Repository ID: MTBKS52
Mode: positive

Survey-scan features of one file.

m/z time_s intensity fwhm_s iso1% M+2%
628.567 1060 3.5e1 3 - -
575.523 1060 3.5e1 9 - -
802.787 1060 3.4e1 4 - -
750.736 1060 3.2e1 5 - -
673.895 1060 2.0e1 7 - -
1074.711 1060 1.1e1 5 - -
672.635 1061 4.4e1 7 - -
579.562 1061 4.4e1 7 - -
469.925 1061 4.3e1 10 - -
738.704 1061 3.4e1 4 - -
603.559 1061 3.4e1 18 - -
523.504 1061 2.4e1 8 - -
102.095 1061 2.1e1 5 - -
157.088 1061 1.2e1 6 - -
654.608 1061 4.5e1 5 - -
673.633 1061 3.8e1 8 - -
581.569 1061 3.7e1 5 - -
665.663 1061 3.5e1 6 - -
838.834 1061 3.1e1 5 - -
726.674 1061 2.1e1 6 - -
645.597 1062 4.6e1 4 - -
640.585 1062 3.5e1 5 - -
401.944 1062 3.3e1 5 - -
541.539 1062 2.5e1 4 - -
674.652 1062 4.4e1 8 - -
560.509 1062 3.7e1 3 - -
524.518 1062 3.4e1 11 - -
716.691 1062 3.4e1 4 - -
571.506 1062 2.3e1 7 - -
745.675 1062 2.0e1 5 - -
559.497 1062 1.8e1 7 - -
610.461 1062 1.5e1 3 - -
548.520 1063 4.5e1 14 - -
615.560 1063 4.1e1 15 - -
686.647 1063 3.8e1 9 - -
469.937 1063 3.1e1 5 - -
557.496 1063 1.8e1 3 - -
773.806 1063 1.5e1 8 - -
530.466 1063 1.4e1 4 - -
619.598 1063 4.6e1 8 - -
536.518 1063 4.6e1 10 - -
659.606 1064 4.5e1 4 - -
553.554 1064 4.4e1 3 - -
510.500 1064 3.0e1 5 - -
535.502 1064 2.8e1 5 - -
746.739 1064 2.3e1 5 - -
339.341 1064 1.3e1 4 - -
708.679 1064 3.8e1 4 - -
698.652 1064 2.6e1 2 - -
639.672 1064 2.5e1 6 - -
612.639 1064 2.1e1 4 - -
304.985 1064 1.5e1 5 - -
259.154 1064 1.2e1 4 - -
617.577 1065 4.4e1 7 - -
642.591 1065 4.1e1 3 - -
671.613 1065 3.7e1 10 - -
273.168 1065 3.5e1 5 - -
651.662 1065 3.5e1 5 - -
685.639 1065 3.4e1 5 - -
567.567 1065 4.3e1 5 - -
600.548 1065 3.6e1 6 - -
712.648 1065 3.2e1 5 - -
561.512 1065 3.1e1 6 - -
542.568 1065 2.4e1 4 - -
492.443 1065 1.7e1 4 - -
480.449 1065 1.0e1 6 - -
562.531 1066 4.4e1 28 - -
657.594 1066 3.8e1 3 - -
629.578 1066 3.6e1 4 - -
570.597 1066 2.1e1 3 - -
568.577 1066 4.6e1 5 - -
704.680 1066 4.6e1 6 - -
774.740 1066 1.8e1 3 - -
663.655 1067 4.5e1 5 - -
551.540 1067 4.2e1 4 - -
129.994 1067 2.9e1 3 - -
339.351 1067 1.5e1 5 - -
667.670 1068 2.5e1 4 - -
496.808 1069 3.6e1 2 - -
107.966 1069 4.3e1 3 - -
178.995 1069 3.2e1 3 - -
283.908 1070 3.0e1 4 - -
180.995 1070 2.1e1 3 - -
358.812 1071 4.4e1 5 - -
446.724 1071 3.2e1 4 - -
325.828 1071 1.9e1 3 - -
592.636 1071 1.8e1 5 - -
127.967 1071 1.8e1 7 - -
108.964 1071 1.7e1 6 - -
117.962 1071 2.7e1 3 - -
139.472 1072 1.7e1 4 - -
546.638 1072 1.7e1 3 - -
399.827 1072 1.4e1 5 - -
174.962 1073 2.9e1 3 - -
253.913 1073 4.2e1 3 - -
125.970 1073 2.7e1 4 - -
293.863 1074 3.1e1 5 - -
291.870 1074 2.1e1 6 - -
270.891 1074 4.5e1 4 - -
143.968 1074 4.4e1 5 - -
140.963 1075 3.0e1 5 - -
165.990 1075 3.7e1 3 - -
110.522 1075 3.2e1 12 - -
294.871 1075 2.5e1 8 - -
321.905 1075 1.7e1 5 - -
187.956 1075 1.5e1 3 - -
145.934 1076 3.7e1 3 - -
156.973 1076 2.4e1 5 - -
419.790 1076 1.1e1 3 - -
402.821 1076 5.1e0 4 - -
260.879 1076 3.7e1 4 - -
494.801 1076 2.7e1 8 - -
597.639 1076 1.2e1 3 - -
109.023 1077 2.5e1 9 - -
180.993 1077 2.3e1 5 - -
274.882 1077 1.2e1 4 - -
510.833 1077 8.8e0 4 - -
299.908 1077 3.8e1 7 - -
153.006 1077 2.6e1 7 - -
247.875 1077 1.4e1 7 - -
173.017 1077 8.1e0 3 - -
171.999 1078 4.4e1 8 - -
146.977 1078 2.0e1 8 - -
176.979 1078 1.3e1 5 - -
304.896 1078 3.8e1 12 - -
257.894 1078 1.5e1 4 - -
102.097 1078 1.4e1 8 - -
108.968 1078 9.1e0 8 - -
134.474 1078 8.1e0 5 - -
150.463 1078 6.1e0 5 - -
102.513 1079 7.1e0 4 - -
158.014 1079 1.1e1 4 - -
122.975 1079 8.3e0 9 - -
512.826 1080 3.1e1 6 - -
163.994 1080 1.9e1 5 - -
598.679 1080 7.1e0 4 - -
117.934 1080 1.7e1 11 - -
148.474 1080 1.3e1 5 - -
131.971 1081 1.7e1 5 - -
642.635 1081 8.1e0 7 - -
186.431 1081 7.1e0 7 - -
127.966 1081 1.6e1 8 - -
364.809 1081 1.2e1 7 - -
125.474 1081 1.0e1 5 - -
102.019 1081 6.1e0 5 - -
186.420 1081 5.7e0 4 - -
115.969 1082 3.6e1 4 - -
138.994 1082 2.3e1 8 - -
270.893 1082 1.9e1 8 - -
126.965 1082 1.8e1 4 - -
131.975 1082 1.8e1 10 - -
404.811 1082 1.1e1 5 - -
160.979 1082 9.1e0 4 - -
510.714 1082 8.1e0 4 - -
157.973 1082 5.6e0 7 - -
185.923 1083 1.8e1 3 - -
125.968 1083 9.1e0 5 - -
124.957 1083 5.5e0 3 - -
121.965 1083 5.1e0 5 - -
480.726 1083 3.2e1 9 - -
509.721 1083 2.8e1 5 - -
127.456 1083 1.4e1 5 - -
242.896 1083 1.4e1 4 - -
478.713 1083 1.0e1 4 - -
100.009 1083 5.1e0 3 - -
358.836 1083 4.1e0 3 - -
115.972 1084 4.5e1 21 - -
318.798 1084 3.9e1 10 - -
247.868 1084 2.6e1 3 - -
108.964 1084 8.1e0 4 - -
239.896 1084 7.1e0 4 - -
218.875 1085 1.5e1 4 - -
112.023 1085 1.5e1 7 - -
597.654 1085 1.8e1 3 - -
105.962 1085 1.0e1 4 - -
225.905 1086 8.1e0 4 - -
163.937 1086 5.1e0 4 - -
244.870 1086 3.1e1 7 - -
144.987 1086 1.6e1 5 - -
271.897 1087 9.1e0 3 - -
105.959 1087 7.1e0 2 - -
143.049 1087 5.6e0 5 - -
143.964 1088 4.4e1 25 - -
285.903 1088 2.2e1 4 - -
193.928 1088 1.8e1 5 - -
145.967 1088 2.3e1 3 - -
176.974 1088 1.0e1 5 - -
263.871 1089 3.7e1 10 - -
113.020 1089 6.1e0 5 - -
156.009 1089 1.9e1 4 - -
512.834 1089 1.4e1 3 - -
131.934 1090 1.2e1 6 - -
144.941 1090 6.1e0 4 - -
478.719 1091 7.1e0 3 - -
100.014 1091 5.1e0 4 - -
285.901 1092 1.4e1 3 - -
103.964 1092 7.1e0 3 - -
276.901 1092 2.5e1 9 - -
260.879 1092 1.2e1 7 - -
135.949 1092 5.6e0 6 - -
241.890 1093 2.3e1 8 - -
218.875 1093 1.5e1 5 - -
235.870 1093 1.2e1 5 - -
365.784 1093 6.1e0 4 - -
114.974 1093 3.7e1 4 - -
112.016 1093 1.4e1 7 - -
217.862 1093 1.1e1 5 - -
245.871 1093 8.3e0 5 - -
239.890 1093 4.1e0 4 - -
223.919 1094 4.1e0 7 - -
108.966 1094 1.0e1 5 - -
155.975 1094 5.4e0 2 - -
318.802 1095 1.8e1 6 - -
365.802 1095 5.1e0 5 - -
117.941 1096 1.4e1 4 - -
151.955 1096 9.1e0 8 - -
102.093 1096 1.2e1 4 - -
480.716 1097 1.1e1 3 - -
275.889 1097 1.4e1 6 - -
101.969 1097 7.1e0 3 - -
105.970 1097 6.1e0 3 - -
513.822 1097 4.7e0 5 - -
129.965 1098 5.1e0 3 - -
263.869 1098 3.9e1 5 - -
287.892 1099 2.9e1 5 - -
100.012 1099 5.1e0 2 - -
305.905 1099 1.5e1 5 - -
108.962 1099 1.0e1 2 - -
147.976 1099 5.1e0 4 - -
185.994 1100 2.5e1 5 - -
131.976 1100 1.5e1 3 - -
125.976 1100 7.9e0 7 - -
110.526 1100 5.1e0 4 - -
117.935 1101 2.3e1 8 - -
117.965 1102 7.1e0 4 - -
245.867 1102 5.1e0 5 - -
186.963 1103 4.3e1 5 - -
201.016 1103 2.2e1 3 - -
102.095 1103 1.6e1 6 - -
154.966 1103 1.2e1 4 - -
143.967 1104 3.9e1 4 - -
178.989 1104 6.6e0 6 - -
144.961 1104 6.3e0 5 - -
155.006 1106 4.2e1 7 - -
111.978 1107 1.7e1 6 - -
146.941 1107 1.3e1 9 - -
131.936 1107 7.1e0 3 - -
202.010 1107 6.1e0 3 - -
253.846 1107 5.1e0 3 - -
159.970 1108 2.5e1 4 - -
102.094 1108 1.5e1 3 - -
112.958 1108 1.1e1 5 - -
118.949 1109 3.6e1 8 - -
107.957 1109 1.0e1 6 - -
512.817 1109 1.0e1 3 - -
318.812 1109 6.1e0 4 - -
130.007 1109 5.1e0 6 - -
235.874 1109 1.1e1 4 - -
143.963 1110 4.3e1 9 - -
186.962 1110 3.5e1 9 - -
246.868 1110 3.3e1 7 - -
131.940 1111 8.2e0 4 - -
149.951 1111 6.6e0 4 - -
201.012 1111 2.2e1 4 - -
154.967 1111 1.4e1 10 - -
100.512 1111 7.1e0 7 - -
137.966 1111 7.1e0 4 - -
129.959 1111 5.5e0 4 - -
276.902 1112 9.6e0 4 - -
111.024 1112 9.1e0 6 - -
247.876 1112 7.1e0 2 - -
159.974 1113 2.6e1 4 - -
163.946 1114 1.2e1 3 - -
128.955 1116 3.8e1 23 - -
155.011 1116 3.1e1 8 - -
408.791 1116 1.7e1 9 - -
143.965 1117 3.5e1 4 - -
241.890 1117 1.3e1 7 - -
195.915 1117 9.1e0 3 - -
145.938 1117 2.9e1 5 - -
145.934 1118 2.6e1 6 - -
100.936 1118 1.8e1 10 - -
101.966 1118 7.1e0 4 - -
160.996 1120 9.1e0 4 - -
135.948 1121 2.8e1 14 - -
130.971 1122 3.1e1 6 - -
111.971 1122 9.1e0 8 - -
156.971 1122 7.1e0 6 - -
156.014 1123 9.1e0 5 - -
131.938 1123 4.1e0 7 - -
117.941 1123 3.0e1 21 - -
135.952 1123 2.5e1 8 - -
146.944 1124 2.2e1 3 - -
114.974 1124 1.0e1 4 - -
140.960 1124 1.0e1 7 - -
453.763 1124 7.1e0 4 - -
293.863 1126 7.1e0 4 - -
305.922 1126 6.1e0 4 - -
201.015 1126 1.3e1 3 - -
155.007 1128 2.2e1 6 - -
100.937 1129 1.5e1 10 - -
114.969 1131 9.8e0 8 - -
117.937 1131 3.0e1 5 - -
163.945 1131 1.6e1 5 - -
184.990 1132 1.0e1 4 - -
177.993 1133 5.1e0 7 - -
259.864 1133 4.3e0 7 - -
130.971 1133 2.6e1 10 - -
137.966 1134 5.1e0 5 - -
155.011 1134 2.3e1 9 - -
363.785 1135 5.1e0 5 - -
131.942 1135 4.1e0 4 - -
159.977 1135 1.6e1 4 - -
143.962 1136 3.6e1 15 - -
201.011 1136 9.8e0 2 - -
115.948 1136 5.2e0 5 - -
107.955 1138 1.8e1 20 - -
128.957 1139 3.1e1 31 - -
246.866 1139 1.5e1 6 - -
155.001 1141 2.2e1 4 - -
142.968 1142 2.9e1 14 - -
100.933 1143 1.9e1 6 - -
160.994 1143 1.7e1 5 - -
111.974 1143 7.1e0 5 - -
146.941 1143 1.9e1 12 - -
139.970 1144 3.2e1 6 - -
179.071 1144 4.1e0 4 - -
139.029 1144 6.1e0 5 - -
101.972 1145 9.1e0 3 - -
102.095 1146 2.1e1 7 - -
163.944 1146 1.9e1 3 - -
144.960 1146 1.2e1 4 - -
160.988 1148 1.0e1 3 - -
155.008 1149 2.8e1 10 - -
263.867 1149 9.2e0 4 - -
115.974 1149 4.1e0 6 - -
117.940 1150 3.2e1 19 - -
107.954 1150 1.0e1 3 - -
130.974 1150 2.3e1 5 - -
106.993 1150 5.1e0 5 - -
246.871 1151 1.3e1 6 - -
139.966 1152 1.7e1 5 - -
160.995 1152 8.1e0 4 - -
128.952 1154 2.7e1 7 - -
112.955 1155 4.1e0 5 - -
195.913 1155 6.1e0 4 - -
281.051 1156 7.1e0 7 - -
145.937 1156 3.8e1 12 - -
100.935 1156 1.3e1 5 - -
111.035 1156 5.1e0 5 - -
116.950 1156 5.1e0 6 - -
130.972 1158 2.1e1 4 - -
139.968 1158 2.1e1 7 - -
160.992 1158 1.4e1 5 - -
106.997 1158 6.1e0 4 - -
140.965 1158 4.1e0 5 - -
143.965 1159 2.6e1 7 - -
155.007 1160 2.0e1 4 - -
102.091 1160 9.1e0 3 - -
201.011 1160 9.1e0 5 - -
114.972 1160 8.8e0 4 - -
221.049 1160 5.1e0 6 - -
102.953 1161 6.1e0 3 - -
133.950 1161 4.1e0 2 - -
119.946 1161 5.1e0 4 - -
107.955 1162 1.0e1 3 - -
184.988 1162 9.1e0 2 - -
185.982 1162 8.1e0 4 - -
391.302 1163 6.1e0 3 - -
135.946 1163 2.7e1 4 - -
163.949 1163 1.4e1 5 - -
236.945 1165 6.1e0 3 - -
186.962 1166 1.9e1 4 - -
158.006 1166 5.1e0 3 - -
107.958 1166 5.1e0 2 - -
130.973 1167 2.6e1 6 - -
102.092 1167 2.2e1 5 - -
297.092 1167 5.1e0 4 - -
